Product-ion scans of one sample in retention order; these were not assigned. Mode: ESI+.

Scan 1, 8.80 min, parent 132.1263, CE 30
73.0842 : 100,
72.0809 : 52,
60.0559 : 43,
115.1065 : 36,
61.0591 : 10,
61.0530 : 10,
98.0795 : 5,
114.1028 : 3

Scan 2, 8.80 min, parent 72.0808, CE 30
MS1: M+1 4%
72.0808 : 100,
55.0546 : 1

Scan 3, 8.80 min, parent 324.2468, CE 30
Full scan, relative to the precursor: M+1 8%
131.1292 : 100,
72.0809 : 8,
114.1027 : 7,
60.0559 : 7

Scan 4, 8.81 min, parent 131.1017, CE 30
72.0809 : 100,
60.0559 : 39,
114.1026 : 29,
97.0761 : 5

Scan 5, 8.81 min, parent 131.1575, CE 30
72.0809 : 100,
60.0559 : 35,
114.1026 : 29,
97.0760 : 6

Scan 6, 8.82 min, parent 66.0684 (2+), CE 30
55.0546 : 100,
86.0712 : 98,
114.1028 : 76,
72.0809 : 66,
72.0557 : 63,
60.0560 : 29,
86.7777 : 7,
107.5419 : 7

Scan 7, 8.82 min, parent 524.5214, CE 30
131.1293 : 100,
218.9670 : 44,
362.0895 : 34,
355.0813 : 22,
425.4323 : 21,
124.0703 : 20,
178.1764 : 17

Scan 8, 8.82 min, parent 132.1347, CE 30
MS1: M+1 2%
73.0842 : 100,
72.0809 : 50,
60.0559 : 38,
115.1065 : 35,
132.1335 : 20,
61.0592 : 12,
61.0529 : 10,
98.0795 : 5

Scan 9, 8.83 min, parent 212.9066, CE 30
103.2041 : 100,
164.0659 : 92,
58.3500 : 85,
79.1963 : 84,
57.1685 : 76

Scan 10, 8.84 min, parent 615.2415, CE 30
131.1292 : 100,
72.0809 : 12,
60.0559 : 9,
114.1027 : 9

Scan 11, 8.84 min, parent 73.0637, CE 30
56.0579 : 100

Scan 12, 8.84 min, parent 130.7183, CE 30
72.0809 : 100,
60.0559 : 38,
114.1027 : 29,
97.0762 : 5

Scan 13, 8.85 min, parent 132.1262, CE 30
73.0842 : 100,
72.0809 : 54,
60.0559 : 40,
115.1064 : 34,
61.0530 : 10,
98.0796 : 9,
61.0593 : 8

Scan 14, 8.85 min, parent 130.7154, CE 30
72.0809 : 100,
60.0559 : 38,
114.1027 : 27,
97.0761 : 5

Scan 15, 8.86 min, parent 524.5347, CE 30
131.1288 : 100,
417.4662 : 9,
219.9029 : 8,
140.9267 : 8,
156.0358 : 8,
71.0845 : 7

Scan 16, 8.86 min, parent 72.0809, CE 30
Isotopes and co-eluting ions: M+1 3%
72.0809 : 100,
55.0546 : 1

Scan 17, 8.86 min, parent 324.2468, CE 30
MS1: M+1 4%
131.1292 : 100,
72.0810 : 10,
114.1027 : 8,
60.0559 : 7

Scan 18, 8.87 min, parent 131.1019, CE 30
72.0809 : 100,
60.0559 : 41,
114.1027 : 30,
97.0761 : 6

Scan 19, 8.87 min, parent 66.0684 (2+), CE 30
86.0713 : 100,
55.0547 : 89,
72.0557 : 64,
114.1026 : 62,
72.0811 : 56,
60.0559 : 44,
62.8726 : 7

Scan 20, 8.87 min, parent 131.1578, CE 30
72.0809 : 100,
60.0559 : 37,
114.1026 : 29,
97.0763 : 6

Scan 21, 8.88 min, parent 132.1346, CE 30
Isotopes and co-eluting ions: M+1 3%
73.0842 : 100,
72.0809 : 57,
60.0559 : 46,
115.1065 : 35,
132.1335 : 20,
61.0592 : 11,
61.0531 : 9,
98.0796 : 6

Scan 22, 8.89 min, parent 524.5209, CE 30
362.0898 : 100,
258.2074 : 26,
136.8419 : 24,
238.1392 : 23,
354.7681 : 23,
58.0657 : 23,
294.1230 : 22

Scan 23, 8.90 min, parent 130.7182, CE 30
72.0809 : 100,
60.0559 : 41,
114.1026 : 30,
97.0761 : 6

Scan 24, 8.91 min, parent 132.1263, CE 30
73.0841 : 100,
72.0808 : 52,
115.1061 : 41,
60.0559 : 40,
61.0591 : 12,
61.0529 : 9,
98.0794 : 6

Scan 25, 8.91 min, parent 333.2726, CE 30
203.1506 : 100,
131.1293 : 10,
215.0721 : 8,
215.0484 : 5,
116.0705 : 4,
70.0652 : 4,
88.0875 : 3,
277.9532 : 3

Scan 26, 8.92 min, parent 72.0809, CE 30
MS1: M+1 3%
72.0809 : 100,
55.0546 : 1

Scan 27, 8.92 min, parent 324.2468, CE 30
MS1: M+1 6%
131.1292 : 100,
72.0809 : 10,
114.1026 : 7,
60.0559 : 7

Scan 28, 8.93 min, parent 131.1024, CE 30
72.0809 : 100,
60.0559 : 39,
114.1027 : 30,
97.0761 : 6

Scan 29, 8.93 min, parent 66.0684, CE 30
55.0546 : 100,
60.0560 : 41,
57.0364 : 8

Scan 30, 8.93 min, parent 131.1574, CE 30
72.0809 : 100,
60.0559 : 38,
114.1027 : 26,
97.0760 : 5

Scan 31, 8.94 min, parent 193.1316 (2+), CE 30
193.1316 : 100,
70.0653 : 16,
229.1543 : 15,
149.5974 : 15,
112.0870 : 7,
58.0654 : 5,
60.0811 : 5,
59.0733 : 5,
124.0756 : 4,
175.1190 : 4,
112.5789 : 3,
270.1561 : 3,
228.1704 : 3,
135.5818 : 3

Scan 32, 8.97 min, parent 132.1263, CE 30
73.0842 : 100,
72.0809 : 57,
60.0559 : 42,
115.1065 : 36,
61.0593 : 12,
61.0531 : 10,
98.0796 : 8

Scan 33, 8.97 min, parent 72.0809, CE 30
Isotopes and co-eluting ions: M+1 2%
72.0809 : 100,
55.0546 : 2

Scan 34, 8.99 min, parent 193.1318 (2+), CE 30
193.1317 : 100,
70.0653 : 16,
149.5974 : 15,
229.1545 : 14,
112.0870 : 6,
59.0733 : 5,
60.0811 : 5,
124.0759 : 5,
58.0654 : 4,
175.1190 : 4,
270.1563 : 3,
228.1707 : 3,
229.1299 : 2,
135.5817 : 2

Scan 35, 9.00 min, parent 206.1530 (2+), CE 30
206.1520 : 100,
131.0535 : 6,
84.0809 : 5,
241.1547 : 4,
188.0013 : 3,
184.1571 : 3,
130.0499 : 3,
146.9819 : 3,
58.0655 : 1,
128.1069 : 1,
143.1542 : 1,
51.5358 : 1,
60.0811 : 1,
183.1491 : 1

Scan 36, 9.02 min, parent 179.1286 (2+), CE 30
84.0809 : 100,
179.1286 : 65,
228.1709 : 59,
229.1546 : 51,
147.6125 : 45,
340.2232 : 25,
152.0707 : 24,
85.0649 : 22,
67.0544 : 15,
92.0783 : 11,
70.0653 : 9,
169.0973 : 9,
115.0410 : 7,
142.0865 : 7

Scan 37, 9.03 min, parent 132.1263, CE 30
73.0842 : 100,
72.0809 : 54,
60.0560 : 38,
115.1065 : 34,
61.0591 : 10,
61.0528 : 9,
98.0792 : 7,
61.0108 : 3

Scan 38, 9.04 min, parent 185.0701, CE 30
87.0998 : 100,
124.9999 : 43,
126.0033 : 26,
61.0844 : 14,
60.0810 : 11,
86.0964 : 4

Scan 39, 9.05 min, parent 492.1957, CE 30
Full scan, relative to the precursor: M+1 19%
184.0735 : 100,
86.0965 : 5

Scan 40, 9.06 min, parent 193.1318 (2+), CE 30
193.1316 : 100,
70.0653 : 17,
229.1543 : 16,
149.5974 : 13,
112.0870 : 7,
124.0758 : 6,
59.0733 : 5,
58.0655 : 5,
60.0810 : 5,
175.1189 : 4,
228.1706 : 3,
270.1562 : 3,
107.9597 : 3,
112.5787 : 3

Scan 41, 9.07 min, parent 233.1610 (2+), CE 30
233.1610 : 100,
173.1399 : 63,
197.1399 : 48,
114.1025 : 41,
174.1125 : 35,
131.1292 : 16,
70.0653 : 15,
60.0559 : 12,
112.0869 : 10,
114.0914 : 9,
203.1505 : 7,
72.0809 : 6,
144.1020 : 4,
84.0808 : 4

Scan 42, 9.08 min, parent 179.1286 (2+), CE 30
84.0809 : 100,
179.1285 : 63,
228.1709 : 62,
229.1545 : 47,
147.6125 : 46,
340.2239 : 24,
152.0708 : 23,
85.0649 : 20,
67.0544 : 16,
92.0783 : 11,
70.0653 : 9,
169.0975 : 9,
183.1496 : 7,
60.0811 : 7

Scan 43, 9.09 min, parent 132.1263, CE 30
73.0841 : 100,
72.0809 : 51,
60.0559 : 46,
115.1065 : 35,
61.0529 : 11,
61.0592 : 9,
98.0794 : 8

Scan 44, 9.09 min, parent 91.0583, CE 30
91.0583 : 100,
73.0478 : 6,
55.0433 : 1

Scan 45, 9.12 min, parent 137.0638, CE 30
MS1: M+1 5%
91.0582 : 100,
75.0301 : 87,
76.0363 : 26,
119.0527 : 6,
137.0639 : 5,
72.0807 : 4

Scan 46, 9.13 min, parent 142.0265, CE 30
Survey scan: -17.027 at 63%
76.7560 : 100,
70.0652 : 91,
52.5249 : 89,
54.1147 : 79

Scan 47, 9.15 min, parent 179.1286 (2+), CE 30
84.0809 : 100,
228.1708 : 58,
179.1285 : 56,
229.1546 : 48,
147.6125 : 42,
340.2231 : 22,
152.0707 : 22,
85.0648 : 20,
67.0544 : 14,
92.0785 : 10,
70.0652 : 8,
169.0972 : 7,
60.0809 : 7,
170.1230 : 6

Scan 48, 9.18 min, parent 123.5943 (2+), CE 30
78.0627 : 100,
229.1549 : 76,
183.1494 : 56,
117.1023 : 54,
92.0783 : 21,
67.0544 : 19,
155.1180 : 17,
123.5944 : 12,
58.0655 : 11,
59.0732 : 9,
97.0524 : 9,
230.1584 : 9,
143.1180 : 8,
78.5645 : 7

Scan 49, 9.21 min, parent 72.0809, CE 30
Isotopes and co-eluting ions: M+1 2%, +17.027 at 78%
72.0808 : 100,
55.0546 : 1

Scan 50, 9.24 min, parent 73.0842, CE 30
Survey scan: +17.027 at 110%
73.0842 : 100,
56.0579 : 1

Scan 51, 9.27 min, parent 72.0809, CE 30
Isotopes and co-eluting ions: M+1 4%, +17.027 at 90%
72.0809 : 100,
55.0545 : 1

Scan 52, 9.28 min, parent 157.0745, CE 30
111.0750 : 100,
110.0714 : 23,
96.0637 : 6

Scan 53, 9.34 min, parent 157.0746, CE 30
111.0751 : 100,
110.0714 : 22,
96.0637 : 6

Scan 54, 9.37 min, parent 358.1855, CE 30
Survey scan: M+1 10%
184.0734 : 100,
175.1191 : 7,
86.0965 : 3

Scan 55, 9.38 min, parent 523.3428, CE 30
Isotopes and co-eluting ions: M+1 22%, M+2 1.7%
175.1191 : 100

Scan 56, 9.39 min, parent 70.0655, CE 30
70.0653 : 100,
68.0496 : 2

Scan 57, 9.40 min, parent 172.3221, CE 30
107.1854 : 100,
99.1164 : 93,
89.4511 : 86

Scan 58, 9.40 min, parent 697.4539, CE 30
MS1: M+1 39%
175.1191 : 100,
349.2309 : 26

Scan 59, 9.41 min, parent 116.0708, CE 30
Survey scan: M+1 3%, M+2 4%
70.0653 : 100,
116.0707 : 27

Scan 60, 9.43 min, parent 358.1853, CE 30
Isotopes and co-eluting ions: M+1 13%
184.0734 : 100,
175.1191 : 7

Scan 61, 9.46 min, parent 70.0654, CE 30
70.0653 : 100,
68.0497 : 2

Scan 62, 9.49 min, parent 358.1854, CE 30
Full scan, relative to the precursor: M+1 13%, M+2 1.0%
184.0735 : 100,
175.1191 : 7,
86.0965 : 3

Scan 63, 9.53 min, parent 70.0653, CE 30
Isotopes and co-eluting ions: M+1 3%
70.0653 : 100,
68.0496 : 2

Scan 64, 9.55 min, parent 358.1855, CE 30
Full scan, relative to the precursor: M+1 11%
184.0735 : 100,
175.1191 : 7

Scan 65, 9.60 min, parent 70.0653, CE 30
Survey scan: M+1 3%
70.0653 : 100,
68.0497 : 2

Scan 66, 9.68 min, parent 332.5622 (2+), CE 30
123.0554 : 100,
136.0619 : 70,
428.0369 : 14,
97.0285 : 12,
348.0708 : 7,
232.0829 : 5,
124.0593 : 3

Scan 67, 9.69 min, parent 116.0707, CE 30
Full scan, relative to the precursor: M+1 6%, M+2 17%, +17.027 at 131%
70.0653 : 100,
116.0707 : 26

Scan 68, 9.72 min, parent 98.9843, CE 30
98.9843 : 100,
99.0554 : 1,
99.0444 : 1

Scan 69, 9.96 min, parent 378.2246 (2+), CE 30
378.2242 : 100,
313.7027 : 25,
70.0653 : 22,
334.7085 : 9,
369.2186 : 7,
270.1872 : 6,
203.1024 : 5,
314.2042 : 4,
277.1761 : 3,
369.7137 : 3,
102.0549 : 3,
84.0443 : 2,
325.7021 : 2,
518.3066 : 2

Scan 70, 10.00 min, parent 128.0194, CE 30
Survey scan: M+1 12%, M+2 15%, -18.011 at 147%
82.0654 : 100,
75.9293 : 20,
81.0151 : 17,
83.0011 : 17

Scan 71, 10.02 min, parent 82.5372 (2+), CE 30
71.0293 : 100,
80.0345 : 26,
71.5299 : 11,
62.0242 : 8,
100.0243 : 7

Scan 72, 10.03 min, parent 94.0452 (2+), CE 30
71.0292 : 100,
80.0344 : 26,
71.5298 : 10,
62.0242 : 6,
100.0244 : 4

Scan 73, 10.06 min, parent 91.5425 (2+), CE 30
65.6868 : 100,
53.3249 : 93,
94.6335 : 92,
75.6494 : 91,
76.5715 : 89,
125.9168 : 86,
139.5715 : 84,
58.1933 : 80,
62.4746 : 79

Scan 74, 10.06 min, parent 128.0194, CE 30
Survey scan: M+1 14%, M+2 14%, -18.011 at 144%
82.0651 : 100,
99.0146 : 86,
60.9561 : 75

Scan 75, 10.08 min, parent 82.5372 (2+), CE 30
71.0292 : 100,
80.0345 : 25,
71.5295 : 11,
56.0500 : 7,
55.0546 : 7,
100.0246 : 6,
62.0243 : 3

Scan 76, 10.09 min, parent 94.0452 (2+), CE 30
71.0293 : 100,
80.0345 : 22,
71.5296 : 10,
62.0242 : 8,
71.0731 : 5,
59.4878 : 4

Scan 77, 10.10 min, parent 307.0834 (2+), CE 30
130.0499 : 100,
84.0445 : 92,
231.0435 : 34,
355.0741 : 26,
177.0329 : 25,
76.0394 : 24,
235.0206 : 17,
179.0486 : 16,
243.0433 : 11,
275.5675 : 9,
257.0769 : 9,
298.5703 : 7,
211.0208 : 7,
162.0219 : 6

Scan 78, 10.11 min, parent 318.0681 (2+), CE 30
84.0445 : 100,
130.0500 : 82,
318.0677 : 59,
286.5520 : 48,
190.0976 : 43,
253.5468 : 38,
76.0394 : 33,
238.1189 : 32,
380.0431 : 27,
346.0560 : 27,
506.0863 : 26,
257.0775 : 26,
181.0609 : 23,
348.0711 : 21

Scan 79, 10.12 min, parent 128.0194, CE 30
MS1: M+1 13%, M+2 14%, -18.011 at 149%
82.0650 : 100,
53.8991 : 25,
59.1138 : 24,
57.3084 : 23,
120.3504 : 23

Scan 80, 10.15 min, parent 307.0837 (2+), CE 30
130.0500 : 100,
84.0446 : 95,
231.0435 : 31,
355.0742 : 27,
76.0394 : 25,
177.0333 : 24,
235.0207 : 17,
179.0488 : 14,
243.0432 : 12,
275.5673 : 11,
257.0767 : 9,
131.0445 : 7,
209.0055 : 6,
211.0215 : 6

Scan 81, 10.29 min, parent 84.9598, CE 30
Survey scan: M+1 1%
84.9598 : 100,
56.9651 : 65,
71.9520 : 13

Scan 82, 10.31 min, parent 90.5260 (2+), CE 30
72.0811 : 100,
56.9651 : 22,
84.2092 : 15,
82.0369 : 13,
101.5014 : 13,
62.4009 : 12,
58.7417 : 12

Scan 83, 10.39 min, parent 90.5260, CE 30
72.0809 : 100,
82.2831 : 14,
88.3563 : 12,
75.1260 : 12,
71.1566 : 12,
50.4771 : 11

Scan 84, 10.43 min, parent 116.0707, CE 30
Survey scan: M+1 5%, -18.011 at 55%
70.0653 : 100,
116.0708 : 30

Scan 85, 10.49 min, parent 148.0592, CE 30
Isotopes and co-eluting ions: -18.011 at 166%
73.0843 : 100,
84.0446 : 46,
148.0597 : 37,
103.0380 : 34,
63.0068 : 29

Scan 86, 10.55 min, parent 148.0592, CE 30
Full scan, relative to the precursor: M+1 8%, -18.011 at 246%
84.0444 : 100,
148.0597 : 91,
73.0844 : 91,
63.0068 : 75,
102.0553 : 59,
70.9926 : 49,
74.0877 : 47,
82.0654 : 44,
98.0608 : 41,
67.0561 : 40

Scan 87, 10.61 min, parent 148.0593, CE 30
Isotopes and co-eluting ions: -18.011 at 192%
84.0445 : 100,
148.0596 : 40,
55.0548 : 40,
73.0844 : 38

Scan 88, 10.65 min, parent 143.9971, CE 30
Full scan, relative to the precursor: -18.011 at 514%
98.0603 : 100,
74.0600 : 50,
70.9072 : 50

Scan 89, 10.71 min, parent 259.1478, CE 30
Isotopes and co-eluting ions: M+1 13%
224.0728 : 100,
100.9806 : 98,
152.9203 : 98,
85.5275 : 96,
138.3685 : 96,
85.4605 : 91

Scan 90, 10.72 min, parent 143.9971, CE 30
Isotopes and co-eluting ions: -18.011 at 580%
98.0601 : 100,
116.6202 : 71,
51.8388 : 63,
88.2192 : 59,
91.4230 : 57,
75.0345 : 53,
97.6049 : 52

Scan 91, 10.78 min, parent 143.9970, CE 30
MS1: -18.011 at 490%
98.0600 : 100,
82.2949 : 64,
70.5316 : 51

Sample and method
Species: Arabidopsis thaliana
Mass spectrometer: Thermo Q Exactive HF hybrid Orbitrap
Material: plant tissue
Method: HILIC amide, positive mode
Project: Arabidopsis Nit1 knockout metabolomics
Repository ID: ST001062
